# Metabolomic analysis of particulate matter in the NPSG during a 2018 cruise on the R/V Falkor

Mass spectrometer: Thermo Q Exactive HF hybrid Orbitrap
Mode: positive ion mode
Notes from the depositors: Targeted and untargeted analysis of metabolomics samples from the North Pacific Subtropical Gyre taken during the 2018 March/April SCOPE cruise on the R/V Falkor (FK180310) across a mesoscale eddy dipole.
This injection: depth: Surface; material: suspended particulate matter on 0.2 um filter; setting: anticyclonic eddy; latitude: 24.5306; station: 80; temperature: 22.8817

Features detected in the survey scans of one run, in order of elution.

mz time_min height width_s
467.848 19.92 9.9e4 12
654.779 19.92 9.8e4 22
74.061 19.94 1.9e5 409
125.096 19.94 9.6e4 14
254.932 19.95 2.0e5 93
271.115 19.95 1.3e5 29
815.747 19.95 1.2e5 9
60.065 19.95 1.1e5 27
311.147 19.95 9.5e4 30
591.859 19.95 8.9e4 7
122.072 19.95 8.3e4 10
678.816 19.95 6.9e4 9
91.543 19.97 1.1e5 20
84.964 19.98 1.3e5 23
443.905 19.98 1.2e5 8
863.814 19.98 1.1e5 4
630.777 19.98 9.7e4 4
622.859 19.98 8.8e4 5
142.967 20.00 1.0e5 15
697.821 20.00 7.6e4 6
129.031 20.01 2.7e5 31
638.778 20.01 2.0e5 34
211.094 20.01 1.4e5 6
759.822 20.01 1.4e5 8
348.878 20.01 1.4e5 23
866.722 20.01 1.3e5 21
235.850 20.01 9.7e4 8
212.033 20.01 9.5e4 7
294.913 20.01 8.8e4 19
750.803 20.01 6.5e4 9
571.811 20.03 2.4e5 34
292.876 20.03 2.2e5 35
613.339 20.03 1.4e5 13
608.795 20.03 1.2e5 9
202.180 20.03 9.7e4 9
443.838 20.03 9.6e4 7
97.077 20.03 8.4e4 6
125.071 20.03 7.3e4 11
124.087 20.04 1.9e5 19
418.847 20.04 1.4e5 28
69.045 20.04 1.3e5 12
267.121 20.04 1.1e5 28
86.061 20.04 7.5e4 12
83.536 20.05 1.7e5 11
466.857 20.05 1.6e5 8
85.077 20.05 1.2e5 13
229.950 20.07 1.6e5 48
181.170 20.07 7.6e4 8
266.929 20.08 2.7e5 37
488.833 20.08 2.2e5 27
237.110 20.08 1.2e5 29
228.941 20.08 1.1e5 14
188.948 20.08 1.0e5 14
509.829 20.08 1.0e5 7
236.072 20.08 9.2e4 22
209.942 20.08 8.7e4 7
421.871 20.08 8.3e4 11
227.128 20.08 7.3e4 4
637.783 20.10 2.5e5 17
64.987 20.10 1.2e5 5
113.060 20.10 1.0e5 10
149.117 20.10 9.2e4 10
116.071 20.10 8.1e4 10
128.878 20.11 1.6e5 9
615.815 20.11 1.5e5 11
678.815 20.11 1.0e5 5
251.125 20.11 8.7e4 9
542.318 20.13 1.6e5 24
544.829 20.14 1.9e5 21
103.051 20.14 1.1e5 36
276.941 20.14 7.2e4 8
438.865 20.16 2.3e5 68
128.845 20.16 1.7e5 21
886.763 20.16 1.7e5 15
560.358 20.16 1.4e5 7
677.775 20.16 1.4e5 26
593.807 20.16 1.3e5 16
743.748 20.16 1.2e5 14
514.834 20.16 1.2e5 17
824.766 20.16 1.2e5 6
551.336 20.16 1.1e5 11
255.120 20.16 8.5e4 4
578.831 20.17 1.6e5 11
697.822 20.17 1.4e5 8
706.842 20.17 1.3e5 11
332.869 20.17 1.3e5 34
443.905 20.17 1.1e5 9
360.922 20.17 1.1e5 22
382.867 20.19 2.3e5 25
216.086 20.19 1.4e5 7
792.795 20.19 1.2e5 9
589.822 20.19 9.3e4 10
235.850 20.19 9.0e4 11
426.851 20.20 1.7e5 41
762.765 20.20 1.5e5 9
497.831 20.20 1.1e5 23
99.056 20.20 9.0e4 7
155.107 20.20 8.6e4 5
615.310 20.20 7.5e4 8
454.843 20.22 2.0e5 53
